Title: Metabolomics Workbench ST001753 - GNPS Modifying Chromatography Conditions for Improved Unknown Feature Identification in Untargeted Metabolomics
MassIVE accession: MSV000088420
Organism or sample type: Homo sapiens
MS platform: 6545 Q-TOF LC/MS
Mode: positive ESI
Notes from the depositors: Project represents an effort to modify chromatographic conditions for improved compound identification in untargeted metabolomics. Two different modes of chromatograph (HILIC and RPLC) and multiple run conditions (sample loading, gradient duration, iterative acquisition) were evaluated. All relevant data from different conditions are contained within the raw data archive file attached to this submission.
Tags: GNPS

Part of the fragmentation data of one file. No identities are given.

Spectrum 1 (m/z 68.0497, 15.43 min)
40.0187=1.00
41.0398=0.11
42.0336=0.04
42.0420=0.09
51.9400=0.13

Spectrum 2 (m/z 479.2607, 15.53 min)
72.0805=0.36
85.0846=0.12
106.1139=0.15
110.0715=0.60
137.0275=0.15
156.0760=1.00
169.1304=0.14
235.0302=0.16
255.1421=0.17
284.1562=0.11
314.1427=0.15
316.9746=0.15
330.6571=0.14
426.1696=0.19
443.1185=0.11
462.2427=0.14
463.6893=0.50
479.2604=0.88

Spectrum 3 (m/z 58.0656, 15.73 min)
42.0345=0.87
43.0422=0.22
58.0659=1.00

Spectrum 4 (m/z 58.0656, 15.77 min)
42.0349=1.00
42.2489=0.05
43.0433=0.11
58.0647=0.79

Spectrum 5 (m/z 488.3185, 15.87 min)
86.0951=0.07
110.0709=0.05
175.1196=0.17
201.1225=0.10
211.1424=0.06
300.1110=0.04
303.0786=0.04
305.0886=0.04
307.0738=0.05
308.1272=0.04
317.1130=0.11
318.1180=0.20
319.1048=0.12
349.0846=0.11
434.0804=0.04
452.0942=0.08
453.0803=0.04
488.3151=1.00

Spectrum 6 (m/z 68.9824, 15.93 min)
41.0408=0.25
42.0351=1.00
53.9391=0.19
54.0350=0.15

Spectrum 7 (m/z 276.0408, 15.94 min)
86.0614=0.39
100.0327=0.21
107.0853=0.45
115.9862=0.84
130.1025=0.18
132.0784=0.15
155.0683=0.40
165.8741=1.00
172.0788=0.27
189.0570=0.40
193.0121=0.39
193.9314=0.34
217.0038=0.50
225.0298=0.64
231.0583=0.42
232.0923=0.34
232.9164=0.28
241.1026=0.54

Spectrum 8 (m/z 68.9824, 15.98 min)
41.0023=0.36
41.0400=0.66
42.0343=1.00
56.9632=0.13
62.9234=0.29

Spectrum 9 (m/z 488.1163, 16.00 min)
110.0728=0.20
120.0794=0.16
185.0950=0.21
241.1183=0.21
258.0951=0.27
272.1105=0.17
285.0879=0.20
299.0986=0.29
300.1041=0.37
301.0928=0.41
302.1026=0.26
305.1551=0.24
312.1178=0.36
317.1070=0.34
318.1196=0.86
319.1050=1.00
349.0840=0.46
452.0907=0.37

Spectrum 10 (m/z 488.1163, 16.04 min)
130.0486=0.27
130.0662=0.28
145.0636=0.41
151.9731=0.27
287.1027=0.42
289.0613=0.28
300.1105=0.34
301.0940=1.00
301.1143=0.54
312.1149=0.97
317.1191=0.27
318.1177=0.82
319.1054=0.94
347.1973=0.42
350.0665=0.34
373.2497=0.30
407.0967=0.26
458.1945=0.37

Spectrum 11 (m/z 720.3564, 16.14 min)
86.0943=0.34
175.1153=0.20
204.1095=0.17
228.0636=0.07
233.1221=0.18
296.1265=0.11
340.0884=0.22
393.1771=1.00
415.9131=0.14
522.2095=0.19
582.6398=0.32
600.0319=0.21
625.1562=0.14
642.0483=0.07
649.2544=0.40
655.5885=0.12
672.0156=0.12
720.3558=0.73

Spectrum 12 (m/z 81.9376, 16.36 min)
41.0391=1.00
42.0357=0.42
53.9389=0.09
67.0405=0.05
77.0370=0.22
79.0529=0.50
80.0482=0.30

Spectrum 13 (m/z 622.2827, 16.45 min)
147.0745=0.35
187.1064=0.34
215.1035=0.52
217.0978=0.19
234.1217=0.54
262.1164=0.17
294.1405=0.29
295.1445=0.17
329.1455=0.63
389.1791=0.18
408.1847=0.55
448.2153=0.20
449.2188=0.16
476.2129=1.00
488.7301=0.18
598.9134=0.19
605.2695=0.17
622.2911=0.20

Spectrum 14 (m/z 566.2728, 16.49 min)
110.0688=0.34
166.0600=0.72
234.1228=0.49
251.1488=0.92
288.1224=0.24
306.1138=0.19
316.1279=0.24
337.2215=0.20
358.1651=0.24
391.0936=0.36
419.2156=0.27
437.2214=0.64
453.1844=0.23
481.1808=0.45
482.1807=0.36
495.5423=0.22
538.2730=0.30
566.2697=1.00

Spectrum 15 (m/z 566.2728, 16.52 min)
60.0561=0.28
223.1536=0.52
234.1233=0.56
251.1504=0.38
303.1225=0.19
391.0981=0.45
435.1742=0.19
437.2291=0.54
473.9836=0.33
481.1873=0.30
507.5954=0.24
517.0740=0.27
536.7587=0.28
537.2156=0.19
538.2738=0.42
544.2693=0.19
548.1798=0.24
566.2665=1.00

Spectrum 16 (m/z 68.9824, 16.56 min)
41.0404=1.00
41.1247=0.30
42.0437=0.36

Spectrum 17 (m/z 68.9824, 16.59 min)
40.9882=0.11
41.0389=0.28
42.0339=1.00
43.0189=0.24
52.0187=0.09

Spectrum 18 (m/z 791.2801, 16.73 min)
156.0935=0.09
222.1862=0.05
410.0127=0.06
438.0366=0.07
479.6561=0.12
523.7496=0.06
544.1450=0.07
585.7277=0.07
586.2026=1.00
586.3029=0.04
586.9348=0.03
587.2021=0.43
599.7250=0.03
680.2013=0.07
730.1241=0.05
746.1306=0.10
754.1735=0.20
755.2731=0.04

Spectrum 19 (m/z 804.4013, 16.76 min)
250.0926=0.15
430.1564=0.04
431.1950=0.05
435.1033=0.04
600.7905=0.02
644.3436=0.02
659.3561=0.10
668.8929=0.03
669.5837=0.02
693.1152=0.02
716.3748=0.02
722.9367=0.03
768.0197=0.06
785.7520=0.12
787.3589=0.11
788.3824=0.05
794.8603=0.12
804.3936=1.00

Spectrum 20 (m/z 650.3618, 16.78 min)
152.0800=0.14
167.0936=0.09
219.0860=0.14
225.1013=0.10
286.1061=0.14
296.1333=0.13
345.1108=0.30
475.1776=0.21
533.5311=0.19
537.2734=0.47
548.2449=0.18
564.6522=0.10
571.1252=0.11
574.2964=0.23
576.0790=0.30
622.3771=0.13
633.3567=0.12
650.3584=1.00

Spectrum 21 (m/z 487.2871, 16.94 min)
86.0958=0.41
88.0405=0.28
116.1068=0.13
120.0795=0.28
131.1145=0.33
133.0573=0.18
136.0735=0.14
143.0771=0.13
214.1470=0.11
225.1201=0.32
225.9686=0.12
242.1471=1.00
246.1429=0.21
265.9838=0.23
338.1111=0.22
355.8735=0.15
381.2137=0.18
487.2830=0.15

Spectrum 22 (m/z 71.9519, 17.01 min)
41.0177=0.01
42.0349=0.73
43.0185=0.05
43.9526=0.01
44.0503=0.38
53.0389=0.12
55.0549=0.50
55.0843=0.01
55.2596=0.01
55.9346=0.18
55.9556=0.06
56.0501=0.66
56.4663=0.01
57.0573=0.85
57.1970=0.01
57.2786=0.02
71.9516=1.00

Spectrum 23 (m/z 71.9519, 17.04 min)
42.0344=0.41
42.0567=0.01
44.0501=0.40
53.0379=0.01
53.1832=0.02
55.0551=0.47
55.9574=0.04
56.0498=0.63
57.0579=1.00
57.3182=0.01
70.0659=0.03
71.9515=0.40

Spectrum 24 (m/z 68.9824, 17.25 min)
41.0384=0.37
42.0340=1.00
42.0642=0.02
49.9891=0.06
65.9651=0.11

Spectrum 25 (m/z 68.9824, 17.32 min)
41.0402=0.63
42.0339=1.00
42.0542=0.04
54.0337=0.86
54.1254=0.34
65.9629=0.19
66.1006=0.11

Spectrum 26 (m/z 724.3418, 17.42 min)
110.0702=0.12
159.0870=0.07
166.0612=0.07
251.1469=0.37
316.1276=0.07
408.1604=0.06
453.1871=0.09
457.1947=0.10
540.2172=0.05
548.2658=0.08
566.2742=0.13
611.2562=0.06
621.2305=0.05
678.3254=0.08
696.3353=0.06
706.3271=0.30
707.3278=0.13
724.3397=1.00

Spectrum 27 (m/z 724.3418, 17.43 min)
251.1488=0.16
316.1552=0.06
324.1421=0.05
368.1188=0.06
491.2090=0.05
538.2662=0.18
540.2026=0.07
566.2676=0.10
595.2960=0.03
611.2635=0.04
678.3416=0.05
694.3198=0.03
696.3538=0.11
697.3568=0.07
706.3379=0.31
707.3342=0.13
719.8134=0.03
724.3361=1.00

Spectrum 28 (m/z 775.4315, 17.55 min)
172.0932=0.08
179.1063=0.10
303.8606=0.03
489.2159=0.07
544.0178=0.10
640.1212=0.04
647.7188=0.06
699.2963=0.07
707.3105=0.06
712.3321=0.04
713.3271=0.14
714.3171=0.04
728.1837=0.04
747.2969=0.04
757.4171=0.03
757.6064=0.04
759.2941=0.04
775.4277=1.00

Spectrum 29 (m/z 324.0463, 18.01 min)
70.0655=0.04
115.0330=0.13
145.0298=0.04
152.9971=0.10
165.0982=0.04
168.9974=0.11
175.1175=0.04
177.0505=0.05
210.0218=1.00
210.8925=0.05
216.0995=0.06
216.8421=0.04
223.0514=0.04
223.1295=0.08
224.9828=0.05
250.9978=0.05
306.0290=0.06
324.0436=0.30

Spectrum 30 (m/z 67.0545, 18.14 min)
40.0177=0.53
41.0390=1.00
50.0145=0.76
50.0451=0.04
67.0536=0.58

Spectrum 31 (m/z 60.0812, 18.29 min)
42.0352=0.06
43.0183=0.37
44.0503=1.00
44.1810=0.01
44.2342=0.01
45.0579=0.58
60.0800=0.10

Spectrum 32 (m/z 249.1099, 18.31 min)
94.0481=0.34
128.0641=0.19
129.8768=0.22
132.9939=0.33
135.1198=0.18
153.0630=0.30
158.8668=0.28
160.8813=0.29
162.0919=0.70
166.9826=0.23
179.0830=0.23
180.0789=0.60
184.9032=0.24
186.1036=0.70
189.0504=0.63
198.9568=0.25
232.1375=0.38
249.1106=1.00

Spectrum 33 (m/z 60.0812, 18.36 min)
42.0347=0.50
42.0598=0.01
43.0188=0.29
43.0272=0.15
44.0134=0.09
44.0500=1.00
44.0749=0.02
45.0587=0.32
45.1035=0.01
45.1386=0.02
60.0812=0.43

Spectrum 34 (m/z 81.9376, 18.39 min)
41.0396=0.89
54.0351=0.53
55.0430=1.00
67.0424=0.17

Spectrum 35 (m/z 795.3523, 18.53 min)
298.0602=0.01
409.0557=0.01
463.2178=0.01
599.6861=0.02
633.2547=0.02
650.2709=0.02
663.2609=0.01
731.3416=0.01
749.1895=0.02
762.3436=0.01
765.3371=0.09
778.3179=0.06
779.3198=0.02
779.3802=0.07
780.3471=0.01
786.3608=0.01
793.2878=0.03
795.3492=1.00

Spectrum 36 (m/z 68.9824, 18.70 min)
42.0344=1.00
42.0665=0.02

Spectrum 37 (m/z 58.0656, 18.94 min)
42.0346=1.00
43.0419=0.82
43.0668=0.02
43.0854=0.09
43.4058=0.05
56.0491=0.63
58.0661=0.37

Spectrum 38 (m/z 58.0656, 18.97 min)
41.0398=0.05
42.0346=1.00
43.0414=0.29
58.0660=0.61

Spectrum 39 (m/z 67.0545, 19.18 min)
40.0189=0.09
41.0398=1.00
41.0616=0.02
53.8937=0.07
67.0538=0.25

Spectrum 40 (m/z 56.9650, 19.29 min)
42.0350=0.01
56.9654=1.00

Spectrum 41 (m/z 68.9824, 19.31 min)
41.0390=0.70
41.0599=0.02
41.2690=0.04
42.0346=1.00
42.0597=0.04
51.0953=0.23
55.9338=0.03

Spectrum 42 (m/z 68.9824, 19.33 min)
41.0382=1.00
42.0344=0.93
42.0669=0.01
47.7571=0.03
52.9398=0.25
54.0347=0.18

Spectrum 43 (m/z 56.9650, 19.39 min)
40.9341=0.01
41.0386=0.01
42.0347=0.16
56.9651=1.00

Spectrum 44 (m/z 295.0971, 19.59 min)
84.9598=1.00
121.0666=0.07
121.1025=0.07
136.0722=0.08
164.8715=0.11
165.0901=0.08
168.9696=0.09
168.9917=0.06
181.0674=0.09
194.0764=0.10
205.0099=0.16
223.0957=0.07
232.7753=0.06
237.0023=0.10
237.1081=0.09
249.0907=0.62
267.1068=0.07
277.1376=0.13

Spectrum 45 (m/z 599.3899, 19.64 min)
81.0695=0.04
102.0916=0.11
123.1152=0.04
126.0541=0.04
184.1650=0.07
216.1167=0.04
298.2003=0.07
401.1158=0.04
403.0540=0.09
407.8984=0.04
473.2239=0.04
491.0592=0.05
520.7506=0.07
543.5959=0.06
554.0900=0.04
569.7862=0.05
577.6945=0.09
599.3881=1.00

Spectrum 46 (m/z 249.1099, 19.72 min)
41.0388=0.97
75.0243=0.52
102.9299=1.00
120.0829=0.98
132.9720=0.42
147.0769=0.44
149.0696=0.81
155.1037=0.90
158.8652=0.46
161.0689=0.28
161.9676=0.27
179.0330=0.33
188.9036=0.46
191.0649=0.77
199.0249=0.58
203.1128=0.61
221.1027=0.30
239.1147=0.68

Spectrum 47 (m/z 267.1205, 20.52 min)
43.0555=0.29
57.0320=0.39
60.0556=0.61
85.0284=0.82
91.0531=0.90
95.0490=0.86
98.9826=0.24
120.0769=0.23
123.0398=0.39
137.0197=0.68
137.0558=0.34
137.0829=0.57
148.0201=0.34
168.1026=1.00
171.0041=0.37
185.0228=0.21
221.9940=0.85
232.2476=0.57

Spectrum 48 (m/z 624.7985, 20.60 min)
44.0502=0.03
70.0663=0.01
112.0840=0.01
129.0647=0.01
175.1178=0.03
186.1203=0.01
212.1036=0.01
283.1465=0.01
284.1393=0.01
311.1367=0.01
355.1666=0.01
382.1686=0.02
395.1964=0.01
425.7010=0.01
452.7134=0.01
508.2303=0.01
616.3041=0.01
624.7983=1.00

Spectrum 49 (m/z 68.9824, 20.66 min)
41.0389=1.00
41.0686=0.01
42.0348=0.92
54.0221=0.25

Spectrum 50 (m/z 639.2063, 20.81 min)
208.0283=0.06
211.1406=0.10
217.0937=0.08
341.0483=0.14
353.0506=0.18
355.1498=0.07
434.1037=0.09
500.5915=0.14
527.2903=0.06
547.1652=0.06
565.1722=0.17
566.1530=0.06
577.1669=0.40
595.1796=1.00
596.1841=0.15
613.2738=0.09
629.8253=0.07
639.2037=0.17

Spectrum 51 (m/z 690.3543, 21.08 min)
80.9492=0.06
84.0447=0.16
104.1041=0.09
185.0918=0.06
299.1389=0.05
310.0582=0.03
340.1475=0.06
345.9829=0.09
388.7944=0.06
413.1905=0.05
437.7176=0.09
459.1123=0.09
577.2615=0.06
636.3278=0.08
644.8180=0.04
654.6404=0.04
670.7751=0.09
690.3534=1.00

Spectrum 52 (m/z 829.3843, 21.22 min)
83.0594=0.05
109.0739=0.03
220.1315=0.03
225.0973=0.02
251.1275=0.02
279.1253=0.02
324.1448=0.17
453.1873=0.02
593.2451=0.02
611.2419=0.06
670.2811=0.03
698.2864=0.02
710.9810=0.02
751.6801=0.04
793.3471=0.02
811.3882=0.02
812.3772=0.02
829.3809=1.00

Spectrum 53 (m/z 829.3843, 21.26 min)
156.0754=0.02
296.1562=0.02
324.1420=0.10
447.0864=0.02
468.1172=0.02
556.0190=0.02
584.2114=0.03
605.1917=0.07
611.2542=0.04
706.1631=0.02
729.6333=0.01
741.7366=0.02
794.4117=0.03
808.0220=0.08
808.6797=0.05
811.3748=0.02
812.4155=0.01
829.3812=1.00

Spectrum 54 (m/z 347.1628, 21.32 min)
43.0191=0.04
70.0638=0.06
86.0978=0.06
151.1150=0.04
156.0708=0.04
213.0274=0.06
222.0538=0.24
223.0594=0.04
229.0239=0.10
242.0645=0.04
247.1348=0.04
251.0564=0.81
252.0594=0.08
269.0882=0.05
297.0533=0.04
311.0985=0.04
315.0564=0.04
347.1661=1.00

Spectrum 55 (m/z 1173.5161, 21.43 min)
349.0085=0.01
596.2955=0.01
686.2701=0.01
711.2359=0.01
733.2758=0.01
789.8642=0.02
1005.7834=0.02
1061.4771=0.01
1062.1144=0.01
1065.7019=0.01
1101.0576=0.01
1151.4332=0.01
1162.2830=0.03
1167.8363=0.01
1167.8711=0.01
1173.5115=1.00

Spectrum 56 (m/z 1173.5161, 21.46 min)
255.1059=0.05
341.2820=0.01
732.1348=0.01
750.3729=0.08
1003.1113=0.03
1010.8850=0.01
1024.6639=0.01
1033.1304=0.01
1051.7731=0.02
1087.5847=0.03
1099.1510=0.02
1167.5471=0.01
1173.5050=1.00

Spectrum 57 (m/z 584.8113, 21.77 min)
70.0655=0.26
98.0599=0.05
126.0550=0.08
141.1020=0.10
167.1177=0.03
169.0966=0.15
183.1483=0.02
195.1117=0.05
211.1419=0.01
266.1489=0.02
363.2007=0.02
403.7108=0.07
452.2375=0.30
452.7389=0.11
500.7641=1.00
501.2653=0.50
501.7662=0.09
584.8084=0.06

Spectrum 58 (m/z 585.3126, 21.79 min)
70.0655=0.33
98.0600=0.07
126.0544=0.08
141.1018=0.11
167.1173=0.03
169.0967=0.20
183.1480=0.03
195.1117=0.05
266.1483=0.04
403.7101=0.08
404.2113=0.03
452.2376=0.33
452.7406=0.15
453.2403=0.03
500.7638=1.00
501.2658=0.69
501.7673=0.19
585.3097=0.05

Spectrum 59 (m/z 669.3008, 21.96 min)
110.0692=0.05
178.0959=0.16
223.1486=0.04
316.1251=0.02
336.1771=0.03
352.1581=0.03
364.1787=0.05
365.1748=0.03
414.1155=0.03
457.1732=0.02
489.0605=0.02
492.1994=0.02
493.1229=0.02
493.2166=0.03
494.2106=0.07
592.9151=0.07
651.3741=0.02
669.2956=1.00

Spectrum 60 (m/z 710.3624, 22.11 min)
153.1298=0.02
506.2653=0.02
532.7561=0.02
538.7870=0.11
539.0754=0.02
539.2816=0.04
540.2813=0.02
540.4944=0.03
546.7556=0.02
549.7591=0.03
562.2648=0.04
562.7710=0.03
577.2356=0.02
629.2142=0.03
649.3139=0.02
693.3282=0.03
705.5087=0.02
710.3599=1.00

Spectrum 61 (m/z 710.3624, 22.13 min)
116.0676=0.03
177.1016=0.04
274.1192=0.04
522.2371=0.04
529.7645=0.03
538.7828=0.19
550.7493=0.04
559.7935=0.05
561.7845=0.02
563.2434=0.02
567.2332=0.04
574.3063=0.04
580.1899=0.03
625.6823=0.03
631.1568=0.03
675.3131=0.04
701.2812=0.03
710.3598=1.00

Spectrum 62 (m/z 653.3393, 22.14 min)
85.0829=0.09
86.0983=0.07
118.0836=0.06
129.0997=0.06
245.1264=0.07
352.1552=0.07
366.1809=0.04
375.1595=0.05
402.2050=0.05
539.2914=0.05
554.2415=0.06
585.6005=0.06
585.7131=0.08
585.9393=0.08
587.2288=0.08
588.5609=0.06
605.7455=0.05
653.3361=1.00

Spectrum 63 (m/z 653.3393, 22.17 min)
129.1013=0.09
130.1058=0.05
147.1122=0.05
159.1099=0.10
172.0770=0.04
175.1114=0.04
238.1310=0.05
419.2345=0.04
491.1334=0.05
538.7766=0.07
544.2682=0.06
547.9306=0.06
554.2281=0.08
584.1891=0.05
585.9385=0.05
588.7206=0.05
623.5864=0.07
653.3353=1.00

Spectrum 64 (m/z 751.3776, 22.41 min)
142.0624=0.06
296.1551=0.04
313.1571=0.04
382.2014=0.05
478.0211=0.09
500.2693=0.04
567.3144=0.11
634.0480=0.05
684.3960=0.07
709.3880=0.05
718.3179=0.09
724.3658=0.10
724.8618=0.05
728.2899=0.09
736.6032=0.05
742.8865=0.07
743.3625=0.04
751.3764=1.00

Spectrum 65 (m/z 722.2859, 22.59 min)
60.0794=0.18
177.0527=0.09
226.1165=0.33
227.1135=0.10
254.1149=0.12
261.0869=0.15
327.0062=0.11
375.1685=1.00
376.1758=0.11
401.1875=0.08
442.1801=0.06
450.6974=0.06
506.2114=0.13
528.1699=0.07
547.0837=0.10
579.7107=0.08
704.2654=0.07
722.2832=0.24

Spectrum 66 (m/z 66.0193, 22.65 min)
40.0195=1.00
40.0545=0.03

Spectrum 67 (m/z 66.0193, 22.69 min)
40.0171=1.00

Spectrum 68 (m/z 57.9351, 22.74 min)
41.0382=0.09
42.0349=0.78
43.0420=0.41
43.3965=0.01
55.9335=0.06
57.9347=1.00

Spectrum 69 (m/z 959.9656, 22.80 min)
724.7753=0.27
777.0944=0.40
816.2455=0.09
856.3364=0.13
895.5519=0.56
899.3583=1.00
923.8896=0.32
923.9216=0.07
942.7682=0.21

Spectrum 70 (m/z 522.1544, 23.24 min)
84.0622=0.08
118.0858=0.13
120.0787=0.14
121.0461=0.08
167.0916=0.07
198.0559=0.26
227.1723=0.12
265.2676=0.07
299.1938=0.09
333.1597=0.07
346.1185=0.87
367.1567=0.11
395.1676=0.09
396.9749=0.09
433.0541=0.08
493.7142=0.06
517.2540=0.10
522.1492=1.00

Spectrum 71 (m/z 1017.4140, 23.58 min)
186.0953=0.16
383.1505=0.22
447.1867=0.22
484.2076=0.17
573.2323=0.28
615.2341=0.13
617.2575=0.17
635.2697=0.19
704.2792=0.36
867.3514=0.85
868.3498=0.18
877.4905=0.21
885.3530=0.40
908.3883=0.12
981.4067=0.21
998.7240=0.17
1003.3875=0.18
1017.4156=1.00

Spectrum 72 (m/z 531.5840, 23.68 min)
86.0972=0.61
110.0697=0.80
116.0726=0.88
130.0951=0.56
151.1191=0.55
238.1377=0.55
368.1348=0.75
386.1665=0.51
392.6706=0.89
397.6612=0.57
403.1739=0.63
510.5715=0.86
514.2279=0.72
516.5758=0.52
519.8888=0.56
525.0846=0.79
526.2502=0.83
531.5823=1.00

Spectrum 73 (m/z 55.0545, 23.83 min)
40.5380=1.00

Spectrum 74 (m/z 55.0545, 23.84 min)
53.9393=1.00
54.9381=0.53
55.0066=0.42
